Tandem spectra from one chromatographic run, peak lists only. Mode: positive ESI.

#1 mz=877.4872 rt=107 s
158.965 [223] 226.950 [661] 266.130 [184] 286.820 [184] 317.130 [189] 327.157 [210] 362.923 [215] 378.889 [223] 403.202 [193] 430.909 [300] 498.902 [240] 583.250 [1000] 584.252 [369] 613.458 [202] 621.231 [219] 829.493 [279] 871.301 [202] 875.453 [944]

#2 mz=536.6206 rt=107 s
111.118 [75] 139.004 [93] 142.940 [75] 158.952 [78] 226.952 [69] 284.332 [60] 362.933 [71] 465.249 [104] 466.218 [89] 473.836 [78] 495.296 [1000] 496.301 [346] 497.326 [60] 509.557 [82] 533.378 [104] 534.249 [73] 534.346 [62] 534.579 [138]

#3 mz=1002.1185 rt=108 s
226.947 [277] 346.907 [72] 362.923 [180] 390.860 [70] 494.558 [294] 495.292 [86] 495.563 [151] 522.595 [1000] 523.592 [592] 524.606 [96] 535.372 [74] 730.970 [74] 731.519 [72] 800.367 [74] 851.416 [75] 878.447 [70] 959.463 [77] 999.649 [98]

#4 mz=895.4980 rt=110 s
168.952 [261] 226.951 [189] 270.982 [283] 362.946 [165] 423.426 [176] 457.114 [216] 494.570 [168] 583.251 [349] 584.263 [211] 656.287 [171] 711.327 [173] 765.391 [189] 767.363 [253] 768.360 [288] 795.388 [160] 807.393 [232] 877.475 [203] 893.466 [1000]

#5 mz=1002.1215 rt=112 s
176.972 [77] 226.954 [230] 239.239 [72] 248.982 [70] 294.944 [75] 362.926 [106] 376.953 [89] 430.908 [115] 465.227 [73] 494.564 [487] 495.566 [109] 513.044 [89] 520.573 [73] 522.598 [1000] 523.601 [524] 524.607 [113] 712.470 [84] 886.785 [77]

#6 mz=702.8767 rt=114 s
114.857 [98] 158.962 [458] 165.091 [105] 226.950 [1000] 294.942 [91] 362.923 [228] 363.927 [105] 414.884 [125] 430.914 [969] 431.032 [123] 431.127 [98] 431.916 [112] 442.876 [100] 498.897 [237] 566.887 [121] 612.327 [134] 622.827 [103] 665.918 [96]

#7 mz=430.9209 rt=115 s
159.006 [433] 160.008 [82] 188.155 [100] 227.013 [1000] 228.019 [107] 250.961 [67] 295.017 [78] 363.026 [127] 389.269 [80] 415.374 [98]

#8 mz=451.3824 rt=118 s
111.080 [783] 158.957 [522] 159.143 [637] 227.953 [551] 308.894 [551] 315.905 [637] 317.208 [507] 371.150 [637] 381.295 [1000] 382.294 [551] 385.185 [391] 402.914 [594] 407.329 [507] 409.171 [652] 417.909 [507] 449.282 [507]

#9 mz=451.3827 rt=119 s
109.114 [84] 158.962 [89] 166.036 [89] 178.027 [81] 244.918 [59] 245.919 [61] 301.178 [62] 306.898 [69] 309.339 [61] 315.181 [66] 317.916 [89] 322.030 [62] 371.158 [77] 376.755 [62] 381.296 [175] 382.287 [66] 403.220 [62] 451.376 [1000]

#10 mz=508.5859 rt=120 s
226.945 [593] 238.916 [430] 240.271 [535] 251.131 [419] 256.266 [942] 270.313 [1000] 284.291 [465] 284.336 [465] 285.297 [465] 306.889 [396] 374.029 [407] 375.003 [733] 396.716 [477] 441.152 [430] 442.296 [430] 448.794 [430] 506.419 [639] 506.568 [907]

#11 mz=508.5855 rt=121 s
106.952 [625] 128.106 [680] 142.946 [902] 158.965 [666] 177.191 [555] 180.165 [569] 226.951 [1000] 242.286 [653] 256.265 [1000] 262.904 [597] 284.288 [805] 340.363 [861] 345.827 [611] 367.010 [569] 433.237 [597] 445.313 [680] 464.890 [639] 506.563 [833]

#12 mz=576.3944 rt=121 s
158.965 [484] 210.112 [440] 230.044 [604] 251.124 [440] 264.817 [440] 371.174 [527] 374.895 [681] 430.913 [462] 442.869 [901] 460.993 [495] 502.515 [462] 565.392 [505] 565.518 [484] 565.893 [648] 573.389 [1000] 573.435 [725] 573.807 [527] 573.906 [934]

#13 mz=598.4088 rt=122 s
158.959 [528] 158.982 [288] 212.061 [267] 226.946 [1000] 283.252 [267] 289.914 [267] 294.938 [548] 362.924 [397] 430.916 [281] 531.260 [301] 550.273 [267] 554.370 [301] 554.998 [294] 562.351 [370] 567.493 [363] 581.192 [322] 595.919 [480] 596.485 [329]

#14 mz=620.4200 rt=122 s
226.948 [621] 232.128 [590] 420.877 [432] 421.233 [453] 468.825 [526] 504.413 [537] 510.799 [432] 533.984 [547] 554.371 [884] 581.490 [758] 581.643 [568] 585.861 [526] 599.393 [484] 609.403 [516] 614.446 [579] 617.430 [600] 617.860 [453] 617.929 [1000]

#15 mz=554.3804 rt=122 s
133.084 [585] 162.936 [549] 172.958 [585] 191.998 [488] 216.924 [634] 226.951 [1000] 306.896 [683] 333.189 [634] 353.908 [500] 419.216 [500] 474.555 [658] 480.859 [622] 511.751 [524] 533.771 [585] 543.863 [500] 544.376 [512] 551.894 [622] 552.389 [537]

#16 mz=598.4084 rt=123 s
226.950 [490] 263.133 [461] 294.930 [392] 362.921 [402] 430.909 [755] 431.931 [530] 465.017 [441] 517.703 [500] 532.872 [422] 533.360 [412] 577.985 [392] 587.397 [422] 588.430 [569] 592.914 [431] 595.360 [431] 595.924 [1000] 595.976 [373] 596.423 [932]

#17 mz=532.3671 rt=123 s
142.943 [353] 158.965 [150] 188.097 [153] 226.952 [303] 232.125 [132] 263.122 [186] 306.139 [139] 350.856 [136] 366.898 [143] 396.230 [139] 419.310 [139] 430.910 [282] 468.849 [143] 487.335 [136] 529.371 [204] 529.562 [268] 530.423 [146] 530.524 [1000]

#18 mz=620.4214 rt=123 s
142.939 [587] 189.050 [587] 226.946 [1000] 328.126 [627] 340.348 [574] 352.389 [533] 418.914 [560] 468.792 [667] 531.364 [640] 554.364 [574] 554.861 [587] 555.883 [627] 577.373 [693] 581.306 [774] 599.518 [587] 617.547 [547] 617.928 [880] 618.443 [894]

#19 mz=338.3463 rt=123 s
110.109 [579] 115.102 [613] 122.111 [477] 123.109 [568] 139.109 [557] 189.059 [716] 191.191 [613] 200.857 [557] 207.211 [523] 212.200 [738] 212.238 [500] 218.862 [511] 254.262 [579] 258.274 [500] 260.973 [477] 298.308 [613] 321.316 [693] 322.308 [1000]

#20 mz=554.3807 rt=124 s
215.951 [286] 226.952 [362] 320.674 [275] 420.883 [292] 465.465 [281] 488.828 [292] 492.547 [380] 492.580 [310] 502.895 [286] 505.411 [339] 507.852 [275] 543.377 [286] 543.878 [398] 551.892 [754] 551.927 [386] 552.394 [1000] 552.488 [316] 552.521 [479]

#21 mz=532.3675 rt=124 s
158.961 [128] 165.083 [146] 166.092 [134] 188.103 [311] 210.115 [146] 226.950 [757] 259.921 [143] 294.931 [134] 331.887 [150] 342.180 [165] 465.294 [140] 501.227 [143] 509.028 [137] 521.358 [218] 521.874 [346] 522.357 [128] 529.266 [165] 530.524 [1000]

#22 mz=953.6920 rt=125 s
117.094 [455] 152.168 [455] 158.964 [768] 164.919 [515] 217.827 [465] 226.950 [869] 336.932 [465] 355.123 [435] 362.925 [859] 430.910 [1000] 498.889 [404] 502.886 [576] 578.858 [465] 584.364 [566] 660.490 [414] 771.844 [435] 949.742 [596] 950.727 [455]

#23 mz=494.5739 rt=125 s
142.939 [9] 158.964 [11] 203.908 [5] 222.975 [5] 226.951 [28] 242.284 [27] 270.313 [15] 271.331 [6] 274.826 [5] 277.160 [5] 362.934 [7] 393.745 [6] 395.979 [5] 415.186 [6] 425.202 [6] 442.223 [7] 451.329 [5] 494.567 [1000]

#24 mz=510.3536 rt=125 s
169.097 [41] 226.951 [75] 236.048 [45] 242.923 [44] 329.192 [41] 336.257 [49] 348.231 [42] 373.703 [47] 440.139 [41] 467.311 [42] 477.342 [43] 490.248 [42] 499.353 [132] 499.854 [72] 507.679 [49] 508.367 [66] 508.546 [1000] 508.580 [992]

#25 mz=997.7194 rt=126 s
159.973 [393] 164.907 [329] 216.930 [307] 226.951 [557] 310.875 [364] 494.565 [550] 509.192 [307] 522.593 [614] 626.969 [343] 722.851 [307] 749.495 [343] 796.818 [314] 797.695 [350] 825.729 [350] 838.849 [378] 876.879 [350] 993.747 [1000] 994.750 [443]

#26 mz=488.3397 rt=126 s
210.119 [39] 219.176 [24] 226.954 [45] 232.126 [32] 298.673 [28] 298.903 [24] 352.897 [46] 392.214 [24] 448.299 [43] 448.989 [24] 477.840 [33] 480.888 [30] 485.370 [42] 485.864 [28] 486.197 [28] 486.357 [77] 486.497 [26] 488.334 [1000]

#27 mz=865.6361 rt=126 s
158.963 [18] 174.936 [15] 198.970 [14] 226.950 [54] 235.135 [16] 252.872 [18] 320.886 [18] 351.086 [16] 362.932 [21] 387.388 [30] 444.224 [15] 592.811 [15] 634.402 [14] 658.417 [15] 663.816 [17] 838.239 [15] 862.680 [14] 865.625 [1000]

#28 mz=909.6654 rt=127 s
158.957 [15] 226.949 [95] 227.959 [18] 362.924 [25] 363.931 [20] 430.913 [14] 431.914 [17] 498.898 [17] 566.910 [14] 634.875 [43] 635.921 [16] 702.862 [25] 770.853 [42] 771.857 [19] 838.851 [18] 905.682 [16] 906.163 [15] 909.652 [1000]

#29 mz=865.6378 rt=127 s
90.976 [240] 158.964 [262] 226.952 [1000] 264.903 [213] 310.882 [213] 320.865 [276] 352.840 [190] 362.929 [281] 386.377 [466] 416.948 [190] 461.751 [185] 525.192 [208] 533.861 [231] 545.374 [190] 555.389 [199] 729.490 [276] 799.708 [222] 861.696 [244]

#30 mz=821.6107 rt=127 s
133.087 [455] 137.129 [276] 147.122 [290] 218.946 [290] 226.947 [1000] 270.979 [283] 300.898 [276] 301.185 [345] 313.128 [276] 362.931 [310] 428.957 [297] 488.341 [386] 499.906 [310] 548.488 [290] 552.845 [331] 566.871 [276] 743.485 [352] 818.660 [393]

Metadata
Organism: Cyanobacteria
Instrument: maXis
Preparation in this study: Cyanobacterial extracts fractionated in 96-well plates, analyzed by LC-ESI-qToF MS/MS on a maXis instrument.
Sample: method: LC-ESI-qToF MS/MS, maXis
Study: Cyanobacteria
MassIVE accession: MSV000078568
